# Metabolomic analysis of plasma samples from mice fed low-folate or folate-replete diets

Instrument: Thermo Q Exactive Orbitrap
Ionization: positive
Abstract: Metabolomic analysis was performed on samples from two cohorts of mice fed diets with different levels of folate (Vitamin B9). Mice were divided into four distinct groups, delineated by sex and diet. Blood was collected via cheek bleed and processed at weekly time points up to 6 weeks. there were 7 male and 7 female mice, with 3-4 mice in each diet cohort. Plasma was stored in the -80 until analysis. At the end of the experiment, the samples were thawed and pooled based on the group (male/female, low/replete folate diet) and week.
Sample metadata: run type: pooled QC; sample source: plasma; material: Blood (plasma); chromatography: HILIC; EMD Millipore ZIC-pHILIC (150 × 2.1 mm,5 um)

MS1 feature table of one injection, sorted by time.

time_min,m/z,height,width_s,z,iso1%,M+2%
1.76,196.649,1.4e5,16,-,-,-
1.78,551.391,5.6e5,22,-,-,-
1.78,787.663,4.3e5,24,-,-,-
1.78,321.242,4.0e5,12,-,-,-
1.78,253.216,3.3e5,12,-,-,-
1.78,424.342,3.2e5,17,-,-,-
1.78,281.140,2.9e5,23,-,-,-
1.78,770.600,2.8e5,18,-,-,-
1.78,299.277,2.6e5,13,-,-,-
1.78,84.731,2.1e5,10,-,-,-
1.80,572.370,4.1e5,15,-,-,-
1.80,277.216,3.9e5,20,-,-,-
1.80,189.149,3.4e5,15,-,-,-
1.80,292.227,3.3e5,15,-,-,-
1.80,261.221,3.2e5,13,-,-,-
1.80,281.247,2.9e5,21,-,-,-
1.80,225.148,2.7e5,15,-,-,-
1.80,295.246,2.2e5,8,-,-,-
1.80,95.085,2.0e5,7,-,-,-
1.80,131.091,1.5e5,8,-,-,-
1.82,219.195,5.8e5,12,-,-,-
1.82,297.242,5.0e5,13,-,-,-
1.82,299.139,4.4e5,12,-,-,-
1.82,270.243,3.7e5,10,-,-,-
1.82,269.211,3.4e5,14,-,-,-
1.82,163.075,3.2e5,15,-,-,-
1.82,331.002,3.0e5,10,-,-,-
1.82,508.376,2.7e5,21,-,-,-
1.82,179.143,2.3e5,10,-,-,-
1.82,235.206,2.2e5,14,-,-,-
1.82,166.063,1.7e5,14,-,-,-
1.84,171.138,5.6e5,13,-,-,-
1.84,329.005,5.0e5,17,-,-,-
1.84,251.200,3.2e5,17,-,-,-
1.84,293.211,2.9e5,14,-,-,-
1.84,520.027,2.6e5,21,-,-,-
1.84,638.571,2.5e5,13,-,-,-
1.84,309.227,2.3e5,10,-,-,-
1.84,225.043,1.6e5,8,-,-,-
1.84,126.066,1.4e5,8,-,-,-
1.86,252.232,5.5e5,17,-,-,-
1.86,312.253,5.0e5,16,-,-,-
1.86,426.357,4.8e5,20,-,-,-
1.86,184.069,4.6e5,12,-,-,-
1.86,314.269,4.3e5,13,-,-,-
1.86,785.648,4.0e5,24,-,-,-
1.86,328.248,3.7e5,22,-,-,-
1.86,480.309,3.6e5,20,-,-,-
1.86,97.101,3.6e5,8,-,-,-
1.86,308.222,3.5e5,16,-,-,-
1.86,80.049,3.1e5,19,-,-,-
1.86,504.343,2.7e5,16,-,-,-
1.86,496.624,2.5e5,13,-,-,-
1.86,87.044,2.2e5,38,-,-,-
1.86,71.072,2.0e5,18,-,-,-
1.86,193.122,1.9e5,6,-,-,-
1.86,316.212,1.7e5,8,-,-,-
1.86,121.101,1.6e5,23,-,-,-
1.86,253.180,1.6e5,7,-,-,-
1.87,310.237,5.2e5,14,-,-,-
1.87,503.296,3.4e5,13,-,-,-
1.87,815.694,3.0e5,54,-,-,-
1.87,119.086,2.6e5,32,-,-,-
1.87,745.591,2.2e5,22,-,-,-
1.87,82.065,2.2e5,17,-,-,-
1.87,199.181,1.8e5,10,-,-,-
1.89,330.264,4.1e5,15,-,-,-
1.89,295.226,4.0e5,25,-,-,-
1.89,332.279,3.4e5,16,-,-,-
1.89,104.105,3.3e5,17,-,-,-
1.89,509.343,2.9e5,9,-,-,-
1.89,104.107,2.8e5,27,-,-,-
1.89,223.169,2.8e5,28,-,-,-
1.89,101.096,2.6e5,13,-,-,-
1.89,520.658,2.5e5,16,-,-,-
1.89,276.232,2.3e5,25,-,-,-
1.91,296.131,5.7e5,13,1,31,-
1.91,84.620,4.7e5,12,-,-,-
1.91,502.329,4.5e5,12,-,-,-
1.91,181.086,3.7e5,7,-,-,-
1.91,506.359,3.4e5,16,-,-,-
1.91,211.169,3.2e5,20,-,-,-
1.91,214.180,3.1e5,21,-,-,-
1.91,197.154,2.8e5,7,-,-,-
1.91,192.138,2.8e5,14,-,-,-
1.91,480.344,2.7e5,20,-,-,-
1.91,326.232,2.5e5,13,-,-,-
1.91,272.185,2.4e5,8,-,-,-
1.91,113.060,1.7e5,10,-,-,-
1.91,228.159,1.6e5,6,-,-,-
1.93,478.331,5.9e5,12,-,-,-
1.93,508.340,5.3e5,18,-,-,-
1.93,590.322,3.7e5,17,-,-,-
1.93,991.670,3.6e5,21,1,62,-
1.93,184.069,3.5e5,7,-,-,-
1.93,268.227,3.3e5,17,-,-,-
1.93,123.080,3.1e5,26,-,-,-
1.93,221.154,2.9e5,21,-,-,-
1.93,136.022,2.5e5,333,-,-,-
1.93,195.138,2.4e5,17,-,-,-
1.93,252.079,2.3e5,13,-,-,-
1.93,342.227,2.3e5,16,-,-,-
1.93,86.095,1.7e5,17,-,-,-
1.93,200.165,1.6e5,13,-,-,-
1.93,149.060,1.5e5,13,-,-,-
1.93,181.122,1.4e5,6,-,-,-
1.95,400.342,4.6e5,15,-,-,-
1.95,163.133,4.2e5,13,-,-,-
1.95,272.222,3.9e5,10,-,-,-
1.95,124.083,3.2e5,22,-,-,-
1.95,153.091,2.3e5,36,-,-,-
1.95,615.348,1.9e5,10,-,-,-
1.95,285.094,1.4e5,12,-,-,-
1.95,165.091,1.4e5,16,-,-,-
1.97,294.242,6.0e5,22,-,-,-
1.97,235.090,4.9e5,14,-,-,-
1.97,186.149,3.6e5,9,-,-,-
1.97,496.370,3.5e5,5,-,-,-
1.97,564.359,3.4e5,14,-,-,-
1.97,239.097,3.4e5,14,-,-,-
1.97,496.050,3.3e5,22,-,-,-
1.97,398.326,2.6e5,16,-,-,-
1.97,270.103,2.4e5,6,-,-,-
1.97,152.026,1.7e5,6,-,-,-
1.99,216.196,4.8e5,14,-,-,-
1.99,512.335,4.2e5,23,-,-,-
1.99,226.144,3.3e5,8,-,-,-
1.99,540.366,3.3e5,21,-,-,-
1.99,240.196,3.1e5,10,-,-,-
1.99,608.386,3.0e5,12,-,-,-
1.99,368.279,2.2e5,12,-,-,-
1.99,272.150,2.2e5,37,-,-,-
1.99,133.101,2.1e5,10,-,-,-
1.99,788.668,1.8e5,16,-,-,-
1.99,371.327,1.8e5,7,-,-,-
1.99,220.133,1.1e5,8,-,-,-
2.01,238.109,3.9e5,10,-,-,-
2.01,370.295,3.9e5,17,-,-,-
2.01,265.180,3.6e5,15,-,-,-
2.01,240.232,2.7e5,16,-,-,-
2.01,238.083,1.9e5,10,-,-,-
2.01,115.054,1.7e5,10,-,-,-
2.03,109.101,4.8e5,18,-,-,-
2.03,347.222,3.8e5,15,-,-,-
2.03,166.042,3.6e5,15,-,-,-
2.03,166.144,3.5e5,8,-,-,-
2.03,707.426,2.4e5,19,-,-,-
2.03,534.296,2.4e5,33,-,-,-
2.03,558.296,2.2e5,16,-,-,-
2.03,344.279,2.1e5,9,-,-,-
2.03,169.122,1.9e5,5,-,-,-
2.03,241.093,1.9e5,7,-,-,-
2.03,222.086,1.8e5,12,-,-,-
2.05,179.128,3.9e5,7,-,-,-
2.05,189.047,3.6e5,9,-,-,-
2.05,163.031,3.5e5,20,-,-,-
2.05,115.075,2.5e5,30,-,-,-
2.05,183.102,2.4e5,20,-,-,-
2.05,283.190,2.0e5,7,-,-,-
2.05,877.802,1.8e5,6,-,-,-
2.05,342.263,1.7e5,8,-,-,-
2.05,213.149,1.3e5,7,-,-,-
2.07,371.227,6.0e5,9,-,-,-
2.07,193.143,5.7e5,8,-,-,-
2.07,574.316,4.3e5,19,-,-,-
2.07,211.144,4.0e5,15,-,-,-
2.07,209.154,2.3e5,34,-,-,-
2.07,98.071,2.2e5,9,-,-,-
2.07,346.258,1.6e5,15,-,-,-
2.09,181.159,5.8e5,5,-,-,-
2.09,163.148,5.8e5,7,-,-,-
2.09,222.068,5.2e5,19,-,-,-
2.09,584.263,3.8e5,7,-,-,-
2.09,206.073,3.3e5,13,-,-,-
2.09,124.112,3.0e5,13,-,-,-
2.09,237.106,2.8e5,15,-,-,-
2.09,227.164,2.7e5,7,-,-,-
2.09,467.267,2.6e5,5,-,-,-
2.09,165.047,1.9e5,9,-,-,-
2.09,245.175,1.7e5,7,-,-,-
2.11,266.173,4.0e5,8,-,-,-
2.11,598.316,3.5e5,12,-,-,-
2.11,118.065,3.1e5,43,-,-,-
2.11,516.300,3.0e5,14,-,-,-
2.11,157.084,3.0e5,7,-,-,-
2.11,299.139,2.8e5,12,-,-,-
2.11,277.181,2.6e5,6,-,-,-
2.11,323.206,2.1e5,8,-,-,-
2.11,252.069,2.0e5,7,-,-,-
2.11,84.507,1.7e5,7,-,-,-
2.11,74.060,1.6e5,35,-,-,-
2.13,91.075,6.2e5,8,-,-,-
2.13,158.118,5.1e5,9,-,-,-
2.13,311.222,3.6e5,7,-,-,-
2.13,165.010,2.4e5,17,-,-,-
2.13,502.331,2.3e5,9,-,-,-
2.13,316.248,1.8e5,6,-,-,-
2.13,173.137,1.7e5,9,-,-,-
2.13,900.799,1.6e5,51,-,-,-
2.15,533.325,4.0e5,9,-,-,-
